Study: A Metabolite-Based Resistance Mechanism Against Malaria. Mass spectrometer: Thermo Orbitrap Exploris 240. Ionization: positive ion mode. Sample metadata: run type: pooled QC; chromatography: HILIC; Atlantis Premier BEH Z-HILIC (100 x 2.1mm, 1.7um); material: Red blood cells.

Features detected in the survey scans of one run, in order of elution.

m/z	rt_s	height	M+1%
88.075	74	3.0e5	5
60.044	74	2.8e5	-
139.123	74	1.4e5	8
113.107	75	2.2e5	9
115.123	75	1.5e5	-
88.075	76	2.9e5	-
75.100	79	2.5e5	-
709.514	79	2.1e5	31
343.331	79	9.2e4	-
326.378	80	6.4e4	-
144.982	81	2.4e5	-
253.264	82	1.5e5	-
322.258	82	6.0e4	-
708.510	83	4.2e5	-
310.222	83	1.2e5	-
287.080	84	2.0e5	-
432.280	84	1.8e5	-
364.342	84	1.1e5	-
564.358	84	6.4e4	-
344.227	85	3.6e5	17
283.175	85	2.9e5	13
393.165	85	2.8e5	19
388.254	85	2.5e5	-
198.076	85	2.2e5	-
328.233	85	2.2e5	17
360.362	85	1.1e5	-
228.268	85	1.1e5	-
352.232	85	1.1e5	-
146.980	85	9.5e4	-
354.248	85	8.4e4	-
256.300	85	7.1e4	-
326.217	85	6.1e4	-
170.117	86	5.6e5	-
386.326	86	5.1e5	-
212.091	86	4.8e5	-
654.132	86	4.2e5	36
167.154	86	3.9e5	10
188.128	86	3.2e5	-
261.130	86	3.2e5	-
619.163	86	2.9e5	31
318.300	86	2.7e5	-
315.133	86	2.6e5	16
347.160	86	2.5e5	-
333.144	86	1.6e5	-
278.099	86	1.3e5	27
214.253	86	1.3e5	-
296.206	86	1.2e5	-
344.279	86	7.1e4	-
321.130	86	6.5e4	-
269.258	86	6.4e4	-
181.170	86	6.1e4	-
274.274	87	4.3e5	-
277.104	87	2.4e5	-
328.213	87	9.5e4	-
335.119	87	6.7e4	-
133.086	88	1.2e5	-
182.190	88	1.0e5	-
68.464	89	5.0e5	-
212.149	89	4.9e5	-
284.187	89	3.9e5	9
233.078	89	3.8e5	-
217.104	89	3.8e5	-
89.059	89	1.4e5	-
283.191	89	1.3e5	-
408.368	89	1.2e5	26
177.112	89	1.0e5	-
298.186	89	6.2e4	-
261.111	89	5.9e4	-
697.210	89	1.5e5	60
512.415	89	1.0e5	38
391.149	90	2.5e5	21
77.132	90	1.2e5	-
691.112	90	6.3e4	-
819.290	91	2.4e5	-
438.378	91	1.6e5	-
404.311	91	1.0e5	-
384.295	91	8.5e4	-
556.441	91	7.8e4	-
76.039	92	4.4e5	-
661.233	92	3.1e5	55
111.091	92	2.4e5	-
90.055	92	2.0e5	-
803.296	92	2.0e5	45
341.243	92	1.9e5	-
68.243	92	1.8e5	-
482.404	92	1.7e5	30
420.331	92	7.4e4	-
705.243	92	7.4e4	-
137.046	92	6.1e4	-
151.096	93	5.9e5	-
669.178	93	3.8e5	49
450.321	93	2.3e5	-
661.173	93	2.2e5	48
68.687	93	2.0e5	-
617.205	93	1.7e5	-
154.045	93	1.7e5	-
286.201	93	1.5e5	-
675.212	93	1.4e5	48
655.207	93	1.2e5	39
452.394	93	1.2e5	-
526.431	93	1.2e5	-
496.420	93	1.1e5	-
660.166	93	9.7e4	-
570.456	93	9.0e4	-
540.446	93	8.1e4	-
614.482	93	7.0e4	-
94.065	93	6.7e4	-
674.217	93	6.6e4	-
698.142	93	6.6e4	-
73.023	93	6.1e4	-
173.078	94	5.7e5	-
260.185	94	5.4e5	-
738.223	94	4.9e5	-
316.211	94	3.1e5	-
379.149	94	3.0e5	-
139.123	94	3.0e5	-
77.244	94	2.3e5	-
697.190	94	2.3e5	-
407.144	94	1.8e5	-
301.957	94	1.7e5	-
363.154	94	1.3e5	-
594.375	94	1.0e5	-
272.185	94	9.5e4	-
512.202	94	9.4e4	-
200.201	94	9.0e4	-
490.285	94	8.3e4	-
152.070	94	7.6e4	-
365.345	94	7.2e4	-
326.253	94	7.1e4	-
144.065	94	6.8e4	-
288.253	94	6.6e4	-
487.352	95	2.7e5	-
520.339	95	2.6e5	-
616.202	95	2.6e5	-
120.048	95	2.5e5	-
468.344	95	2.3e5	-
452.313	95	1.6e5	-
62.018	95	1.1e5	-
468.308	95	7.5e4	-
178.122	96	4.5e5	-
168.065	96	2.6e5	-
706.219	96	1.9e5	48
68.575	96	1.3e5	-
720.234	96	1.2e5	53
660.213	96	1.1e5	-
184.169	97	1.8e5	-
97.076	97	8.4e4	-
319.122	97	7.7e4	-
184.985	98	2.0e5	-
722.118	98	8.1e4	-
146.154	99	2.2e5	-
674.134	99	1.7e5	37
194.117	99	1.6e5	-
293.149	99	1.6e5	-
682.168	99	1.1e5	-
306.148	99	7.0e4	-
651.144	100	2.9e5	37
121.039	100	1.3e5	-
217.154	100	1.2e5	-
334.222	101	1.3e5	-
183.076	101	8.4e4	-
706.145	101	6.8e4	50
690.108	101	1.5e5	40
223.107	101	1.0e5	-
188.164	101	8.8e4	-
163.042	102	3.3e5	-
321.062	102	1.5e5	-
194.117	102	1.4e5	-
337.036	102	1.1e5	-
402.233	102	6.7e4	-
343.118	102	6.5e4	-
61.048	103	1.6e5	-
344.138	103	6.4e4	-
835.286	104	1.8e5	63
194.117	106	1.9e5	-
111.091	108	2.6e5	-
88.112	108	7.9e4	-
168.060	109	9.2e4	-
653.140	109	7.1e4	-
200.091	110	7.5e4	-
466.316	110	6.4e4	37
111.091	111	3.0e5	-
212.072	111	2.3e5	8
118.122	111	1.3e5	-
190.047	111	7.5e4	-
80.024	112	3.2e5	-
293.149	112	1.9e5	24
358.207	112	1.3e5	19
184.096	113	1.2e5	-
76.039	116	3.3e5	-
194.117	116	2.2e5	-
230.095	117	8.0e4	-
172.133	118	2.4e5	-
114.066	118	1.8e5	-
791.242	118	7.3e4	-
159.047	119	7.9e4	-
258.170	120	4.6e5	14
171.149	120	2.6e5	-
266.138	120	1.6e5	-
697.210	120	6.4e4	-
251.077	120	6.0e4	-
314.181	121	1.6e5	-
97.076	122	1.6e5	-
160.108	122	1.1e5	-
171.149	124	2.9e5	-
170.081	124	2.5e5	-
397.153	124	6.1e4	-
130.159	125	2.6e5	-
244.154	126	2.1e5	14
194.117	126	2.1e5	-
353.047	126	1.1e5	-
97.076	126	2.3e5	-
88.075	126	1.8e5	-
267.145	126	7.4e4	-
171.149	127	2.7e5	-
692.185	128	1.7e5	39
130.086	130	1.2e5	-
130.159	131	2.8e5	-
61.048	131	1.6e5	-
100.112	131	1.3e5	-
171.084	132	3.6e5	-
136.062	132	1.5e5	-
616.209	132	1.2e5	-
171.149	133	3.1e5	-
170.078	134	8.6e4	-
120.065	135	1.1e5	-
246.097	136	6.8e4	-
152.070	137	2.9e5	9
171.149	137	2.9e5	-
298.186	137	9.4e4	-
347.123	138	1.9e5	20
616.209	138	1.1e5	-
275.110	138	8.9e4	-
253.128	138	7.0e4	-
281.105	139	1.2e5	21
270.154	139	7.8e4	-
171.149	140	2.8e5	-
198.160	140	1.4e5	-
377.145	140	1.3e5	20
348.107	140	5.9e4	-
194.117	141	1.9e5	-
75.100	142	9.7e4	-
139.050	143	1.6e5	-
375.321	144	1.0e5	-
192.159	145	1.2e5	-
208.133	146	1.1e5	-
99.091	147	8.2e4	-
171.149	148	2.7e5	-
190.089	148	6.8e4	-
200.085	150	2.1e5	10
138.043	151	2.5e5	-
181.009	151	7.8e4	-
118.086	151	2.5e5	-
196.983	151	8.4e4	-
182.103	152	5.4e5	-
134.117	153	4.0e5	-
268.104	153	1.2e5	-
137.042	155	4.7e5	-
311.040	155	1.1e5	-
160.025	155	6.2e4	-
137.052	155	6.1e4	-
83.060	156	3.1e5	-
296.063	156	6.3e4	-
290.196	156	5.9e4	-
160.031	157	2.2e5	-
61.048	157	2.1e5	-
307.122	157	1.3e5	-
195.099	158	1.7e5	15
750.219	158	6.7e4	-
465.042	158	6.0e4	49
195.123	159	3.9e5	-
274.081	159	9.6e4	-
375.009	159	6.1e4	-
251.139	160	2.5e5	-
302.196	160	8.6e4	-
265.118	161	8.9e4	-
137.049	162	3.6e5	-
83.060	162	3.0e5	-
195.099	162	1.8e5	14
137.051	162	7.5e4	-
258.953	162	7.0e4	-
158.154	163	1.5e5	20
337.132	163	2.5e5	16
476.306	163	6.1e4	-
118.086	164	2.6e5	-
254.159	164	1.1e5	-
209.102	165	1.8e5	-
86.096	165	8.8e4	-
232.135	165	7.3e4	-
276.101	166	3.2e5	18
194.117	166	1.4e5	-
231.084	166	7.5e4	-
226.101	167	2.1e5	-
680.479	167	1.3e5	-
728.189	167	1.3e5	49
166.072	167	7.8e4	-
663.452	167	7.1e4	54
94.065	168	3.6e5	-
68.576	170	1.2e5	-
336.163	171	2.2e5	12
335.166	171	9.8e4	-
308.131	171	7.3e4	-
335.142	171	7.2e4	-
651.145	172	2.2e5	40
124.039	172	1.4e5	-
669.179	172	7.0e4	38
681.482	172	7.0e4	27
690.108	172	6.9e4	42
172.133	173	2.8e5	-
132.102	173	2.3e5	-
194.117	174	1.6e5	-
171.149	176	2.9e5	-
163.123	176	1.5e5	17
167.092	176	1.4e5	-
214.118	176	6.0e4	-
200.085	177	3.2e5	9
132.102	177	2.1e5	-
247.134	178	1.0e5	-
195.122	179	4.7e5	11
684.163	179	1.4e5	-
194.117	180	1.7e5	-
706.218	181	6.9e4	-
189.074	182	2.9e5	9
247.152	182	2.1e5	10
248.141	182	1.8e5	13
862.312	182	1.8e5	-
104.070	183	6.9e4	-
269.126	184	2.2e5	20
194.117	184	1.8e5	-
493.280	184	9.2e4	32
184.144	184	7.6e4	-
85.076	184	5.8e4	-
305.197	185	2.0e5	17
863.315	185	1.1e5	-
685.166	185	7.3e4	-
114.066	186	3.1e5	-
201.138	186	1.9e5	-
285.100	186	1.5e5	18
285.120	186	8.9e4	-
291.181	186	7.6e4	-
76.039	187	3.2e5	-
247.135	187	2.0e5	-
276.180	187	2.0e5	16
194.117	187	1.9e5	-
700.137	187	7.0e4	48
247.150	188	1.7e5	16
245.128	189	2.8e5	17
130.159	189	2.7e5	-
218.143	189	3.8e5	-
90.055	189	1.7e5	-
240.102	191	7.3e4	-
218.131	193	1.6e5	-
174.149	193	7.8e4	-
218.129	194	7.6e4	-
69.045	196	6.6e4	-
130.159	197	2.7e5	-
218.145	197	2.4e5	-
218.133	197	2.1e5	-
76.039	198	3.0e5	-
219.136	198	1.1e5	-
185.128	198	6.7e4	-
60.081	199	2.6e5	-
194.117	201	1.9e5	-
218.147	201	8.9e4	-
84.081	203	1.7e5	-
708.510	203	9.1e4	54
375.321	205	1.0e5	-
90.055	206	1.6e5	-
374.301	207	9.6e4	22
147.117	209	7.0e4	-
148.114	210	4.1e5	-
231.170	213	1.1e5	-
148.114	213	5.5e5	-
279.133	215	6.6e4	-
147.117	216	1.4e5	-
61.048	218	1.9e5	-
277.104	218	5.9e4	-
76.039	221	3.3e5	-
104.097	221	1.4e5	-
104.092	222	1.6e5	-
207.206	222	8.7e4	-
243.183	222	7.8e4	-
104.098	223	9.8e4	-
104.079	223	7.6e4	-
276.101	223	7.5e4	-
104.123	223	5.9e4	-
284.206	225	1.2e5	18
261.130	225	6.5e4	-
195.122	227	3.1e5	-
148.114	228	5.1e5	-
194.117	229	1.1e5	-
130.097	231	8.5e4	-
214.143	233	1.1e5	-
237.046	233	6.5e4	-
186.149	236	3.9e5	-
198.149	238	6.7e4	-
171.149	239	2.7e5	-
194.117	239	1.9e5	-
118.086	240	2.6e5	-
76.039	244	3.0e5	-
